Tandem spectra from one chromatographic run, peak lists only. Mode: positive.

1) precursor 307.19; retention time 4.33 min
#1 m/z:105.0700 | relInt:67
#2 m/z:107.0494 | relInt:65
#3 m/z:107.0858 | relInt:125
#4 m/z:109.1015 | relInt:116
#5 m/z:111.0808 | relInt:114
#6 m/z:119.0856 | relInt:76
#7 m/z:121.0650 | relInt:78
#8 m/z:123.0804 | relInt:87
#9 m/z:125.0962 | relInt:113
#10 m/z:135.0805 | relInt:158
#11 m/z:149.0962 | relInt:70
#12 m/z:157.0858 | relInt:92
#13 m/z:159.0804 | relInt:211
#14 m/z:161.0961 | relInt:67
#15 m/z:163.0752 | relInt:125
#16 m/z:163.1114 | relInt:79
#17 m/z:177.0909 | relInt:122
#18 m/z:179.1060 | relInt:78
#19 m/z:191.1065 | relInt:1000
#20 m/z:205.1223 | relInt:184
#21 m/z:207.1011 | relInt:227
#22 m/z:215.1429 | relInt:74
#23 m/z:233.1530 | relInt:96
#24 m/z:243.1741 | relInt:195
#25 m/z:261.1845 | relInt:279
#26 m/z:271.1692 | relInt:205
#27 m/z:289.1794 | relInt:838
#28 m/z:307.1882 | relInt:311

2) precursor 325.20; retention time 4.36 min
#1 m/z:105.0701 | relInt:155
#2 m/z:107.0859 | relInt:261
#3 m/z:109.1016 | relInt:377
#4 m/z:111.0806 | relInt:217
#5 m/z:119.0855 | relInt:227
#6 m/z:121.1012 | relInt:213
#7 m/z:123.0807 | relInt:214
#8 m/z:125.0961 | relInt:296
#9 m/z:133.1013 | relInt:247
#10 m/z:135.0805 | relInt:180
#11 m/z:135.1170 | relInt:172
#12 m/z:137.0961 | relInt:186
#13 m/z:145.1008 | relInt:228
#14 m/z:149.0960 | relInt:235
#15 m/z:151.0753 | relInt:209
#16 m/z:151.1116 | relInt:274
#17 m/z:155.1072 | relInt:208
#18 m/z:163.1114 | relInt:281
#19 m/z:165.0908 | relInt:197
#20 m/z:181.1222 | relInt:189
#21 m/z:191.1066 | relInt:729
#22 m/z:209.1171 | relInt:1000
#23 m/z:243.1736 | relInt:193
#24 m/z:261.1844 | relInt:521
#25 m/z:271.1688 | relInt:168
#26 m/z:279.1956 | relInt:151
#27 m/z:289.1797 | relInt:662
#28 m/z:307.1911 | relInt:397

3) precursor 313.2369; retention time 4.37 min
#1 m/z:105.0701 | relInt:300
#2 m/z:107.0858 | relInt:589
#3 m/z:109.1014 | relInt:686
#4 m/z:113.0963 | relInt:378
#5 m/z:119.0856 | relInt:497
#6 m/z:121.1013 | relInt:930
#7 m/z:123.0806 | relInt:224
#8 m/z:123.1170 | relInt:240
#9 m/z:125.0962 | relInt:418
#10 m/z:131.0855 | relInt:218
#11 m/z:133.1013 | relInt:447
#12 m/z:135.1168 | relInt:568
#13 m/z:137.0961 | relInt:355
#14 m/z:139.1115 | relInt:309
#15 m/z:141.1272 | relInt:319
#16 m/z:147.1166 | relInt:404
#17 m/z:149.0598 | relInt:434
#18 m/z:149.0961 | relInt:204
#19 m/z:149.1324 | relInt:329
#20 m/z:161.1326 | relInt:239
#21 m/z:165.1275 | relInt:238
#22 m/z:167.1072 | relInt:194
#23 m/z:187.1474 | relInt:299
#24 m/z:231.2105 | relInt:385
#25 m/z:259.2048 | relInt:197
#26 m/z:277.1799 | relInt:240
#27 m/z:277.2156 | relInt:1000
#28 m/z:295.2265 | relInt:346

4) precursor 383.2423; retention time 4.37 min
#1 m/z:105.0703 | relInt:126
#2 m/z:107.0857 | relInt:168
#3 m/z:109.1016 | relInt:302
#4 m/z:119.0858 | relInt:125
#5 m/z:121.1013 | relInt:103
#6 m/z:123.0804 | relInt:221
#7 m/z:125.0961 | relInt:159
#8 m/z:133.1011 | relInt:147
#9 m/z:137.0960 | relInt:211
#10 m/z:143.0703 | relInt:126
#11 m/z:145.1011 | relInt:132
#12 m/z:147.1167 | relInt:137
#13 m/z:149.0960 | relInt:123
#14 m/z:151.0751 | relInt:100
#15 m/z:151.1117 | relInt:211
#16 m/z:163.1119 | relInt:174
#17 m/z:165.0907 | relInt:111
#18 m/z:175.1116 | relInt:109
#19 m/z:189.1273 | relInt:129
#20 m/z:193.1221 | relInt:409
#21 m/z:207.1375 | relInt:131
#22 m/z:245.1891 | relInt:177
#23 m/z:263.1999 | relInt:204
#24 m/z:273.1848 | relInt:233
#25 m/z:291.1952 | relInt:800
#26 m/z:347.2207 | relInt:110
#27 m/z:365.2313 | relInt:306
#28 m/z:383.2432 | relInt:1000

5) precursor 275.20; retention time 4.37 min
#1 m/z:105.0701 | relInt:209
#2 m/z:107.0495 | relInt:147
#3 m/z:107.0859 | relInt:154
#4 m/z:109.1014 | relInt:94
#5 m/z:117.0703 | relInt:57
#6 m/z:119.0857 | relInt:201
#7 m/z:121.1014 | relInt:76
#8 m/z:131.0856 | relInt:109
#9 m/z:133.1012 | relInt:219
#10 m/z:145.1012 | relInt:140
#11 m/z:147.1167 | relInt:245
#12 m/z:149.0960 | relInt:249
#13 m/z:157.1011 | relInt:41
#14 m/z:159.1168 | relInt:110
#15 m/z:161.0959 | relInt:59
#16 m/z:161.1324 | relInt:86
#17 m/z:163.1116 | relInt:60
#18 m/z:169.1010 | relInt:41
#19 m/z:173.1321 | relInt:98
#20 m/z:175.1119 | relInt:46
#21 m/z:177.1267 | relInt:59
#22 m/z:183.1170 | relInt:44
#23 m/z:187.1115 | relInt:61
#24 m/z:191.1432 | relInt:56
#25 m/z:229.1944 | relInt:46
#26 m/z:239.1794 | relInt:51
#27 m/z:257.1897 | relInt:130
#28 m/z:275.2002 | relInt:1000

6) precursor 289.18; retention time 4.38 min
#1 m/z:105.0702 | relInt:37
#2 m/z:107.0494 | relInt:46
#3 m/z:107.0858 | relInt:50
#4 m/z:109.1015 | relInt:69
#5 m/z:119.0856 | relInt:67
#6 m/z:121.0651 | relInt:42
#7 m/z:121.1013 | relInt:42
#8 m/z:125.0963 | relInt:72
#9 m/z:131.0855 | relInt:38
#10 m/z:133.1015 | relInt:44
#11 m/z:135.0804 | relInt:83
#12 m/z:137.0962 | relInt:43
#13 m/z:145.0645 | relInt:38
#14 m/z:145.1012 | relInt:35
#15 m/z:147.0803 | relInt:70
#16 m/z:147.1165 | relInt:41
#17 m/z:159.0804 | relInt:313
#18 m/z:161.0957 | relInt:46
#19 m/z:163.0752 | relInt:49
#20 m/z:177.0915 | relInt:49
#21 m/z:185.0961 | relInt:40
#22 m/z:215.1431 | relInt:62
#23 m/z:217.1943 | relInt:47
#24 m/z:233.1535 | relInt:134
#25 m/z:243.1743 | relInt:54
#26 m/z:253.1580 | relInt:48
#27 m/z:271.1688 | relInt:188
#28 m/z:289.1795 | relInt:1000

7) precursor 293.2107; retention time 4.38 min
#1 m/z:105.0702 | relInt:340
#2 m/z:107.0494 | relInt:457
#3 m/z:107.0858 | relInt:538
#4 m/z:109.1015 | relInt:320
#5 m/z:117.0701 | relInt:141
#6 m/z:119.0857 | relInt:373
#7 m/z:121.1013 | relInt:247
#8 m/z:125.0962 | relInt:333
#9 m/z:131.0855 | relInt:181
#10 m/z:133.1011 | relInt:366
#11 m/z:135.0805 | relInt:160
#12 m/z:137.0961 | relInt:220
#13 m/z:145.1011 | relInt:243
#14 m/z:147.1167 | relInt:383
#15 m/z:149.0960 | relInt:938
#16 m/z:151.1116 | relInt:327
#17 m/z:159.1166 | relInt:209
#18 m/z:161.1322 | relInt:154
#19 m/z:163.1115 | relInt:353
#20 m/z:173.1323 | relInt:156
#21 m/z:177.1272 | relInt:216
#22 m/z:187.1119 | relInt:137
#23 m/z:191.1429 | relInt:182
#24 m/z:223.1325 | relInt:276
#25 m/z:229.1949 | relInt:133
#26 m/z:257.1900 | relInt:188
#27 m/z:275.2002 | relInt:1000
#28 m/z:293.2104 | relInt:313

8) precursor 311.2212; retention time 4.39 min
#1 m/z:107.0858 | relInt:369
#2 m/z:109.1015 | relInt:392
#3 m/z:119.0856 | relInt:181
#4 m/z:121.1012 | relInt:324
#5 m/z:125.0962 | relInt:590
#6 m/z:127.1117 | relInt:281
#7 m/z:131.0856 | relInt:174
#8 m/z:133.1012 | relInt:192
#9 m/z:137.0961 | relInt:193
#10 m/z:139.1116 | relInt:304
#11 m/z:145.1008 | relInt:134
#12 m/z:147.1167 | relInt:228
#13 m/z:149.0961 | relInt:222
#14 m/z:151.1117 | relInt:187
#15 m/z:155.1066 | relInt:333
#16 m/z:163.1116 | relInt:300
#17 m/z:165.1274 | relInt:161
#18 m/z:173.1326 | relInt:161
#19 m/z:177.1276 | relInt:172
#20 m/z:189.1122 | relInt:164
#21 m/z:191.1432 | relInt:173
#22 m/z:195.1381 | relInt:128
#23 m/z:209.1170 | relInt:454
#24 m/z:237.1120 | relInt:398
#25 m/z:247.2056 | relInt:128
#26 m/z:257.1896 | relInt:127
#27 m/z:275.2003 | relInt:1000
#28 m/z:293.2107 | relInt:712

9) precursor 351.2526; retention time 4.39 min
#1 m/z:105.0702 | relInt:623
#2 m/z:107.0858 | relInt:953
#3 m/z:109.1014 | relInt:936
#4 m/z:117.0698 | relInt:240
#5 m/z:119.0857 | relInt:753
#6 m/z:121.1011 | relInt:700
#7 m/z:123.1169 | relInt:298
#8 m/z:125.0962 | relInt:490
#9 m/z:133.1011 | relInt:860
#10 m/z:135.1167 | relInt:712
#11 m/z:145.1011 | relInt:289
#12 m/z:147.1166 | relInt:902
#13 m/z:149.1324 | relInt:538
#14 m/z:151.1115 | relInt:575
#15 m/z:159.1171 | relInt:287
#16 m/z:161.1322 | relInt:888
#17 m/z:163.1477 | relInt:277
#18 m/z:171.1168 | relInt:278
#19 m/z:175.1479 | relInt:510
#20 m/z:185.1326 | relInt:289
#21 m/z:195.0987 | relInt:413
#22 m/z:231.2106 | relInt:294
#23 m/z:241.1941 | relInt:333
#24 m/z:259.2054 | relInt:717
#25 m/z:277.2161 | relInt:1000
#26 m/z:291.1929 | relInt:223
#27 m/z:333.2038 | relInt:313
#28 m/z:351.2507 | relInt:566

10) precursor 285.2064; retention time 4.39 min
#1 m/z:105.0337 | relInt:245
#2 m/z:105.0703 | relInt:38
#3 m/z:107.0858 | relInt:78
#4 m/z:109.0652 | relInt:38
#5 m/z:109.1014 | relInt:122
#6 m/z:111.0803 | relInt:32
#7 m/z:119.0858 | relInt:64
#8 m/z:121.1013 | relInt:88
#9 m/z:123.0806 | relInt:67
#10 m/z:125.0963 | relInt:75
#11 m/z:133.1012 | relInt:93
#12 m/z:135.1169 | relInt:21
#13 m/z:137.0963 | relInt:84
#14 m/z:139.1122 | relInt:21
#15 m/z:141.0910 | relInt:71
#16 m/z:147.1171 | relInt:66
#17 m/z:149.0596 | relInt:1000
#18 m/z:149.1321 | relInt:32
#19 m/z:151.1113 | relInt:28
#20 m/z:153.0905 | relInt:24
#21 m/z:155.1067 | relInt:29
#22 m/z:157.1012 | relInt:23
#23 m/z:163.0751 | relInt:463
#24 m/z:175.1111 | relInt:21
#25 m/z:193.1220 | relInt:25
#26 m/z:240.2322 | relInt:33
#27 m/z:249.1843 | relInt:313
#28 m/z:267.1951 | relInt:308

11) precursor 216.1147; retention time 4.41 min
#1 m/z:135.0567 | relInt:24
#2 m/z:144.0619 | relInt:75
#3 m/z:147.0564 | relInt:22
#4 m/z:156.0612 | relInt:18
#5 m/z:156.0802 | relInt:82
#6 m/z:166.0826 | relInt:74
#7 m/z:175.0878 | relInt:411
#8 m/z:184.0931 | relInt:1000
#9 m/z:193.0979 | relInt:152
#10 m/z:197.9285 | relInt:12

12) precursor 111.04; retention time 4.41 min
#1 m/z:103.6112 | relInt:1000

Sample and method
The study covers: Homo sapiens, Felis catus
Mass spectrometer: qExactive
Study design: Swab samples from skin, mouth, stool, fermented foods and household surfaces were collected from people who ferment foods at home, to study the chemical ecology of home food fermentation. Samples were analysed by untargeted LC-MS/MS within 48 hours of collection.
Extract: 70% methanol swab extract
Method: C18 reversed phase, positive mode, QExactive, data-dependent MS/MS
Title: Fermentation Festival Samples GNPS
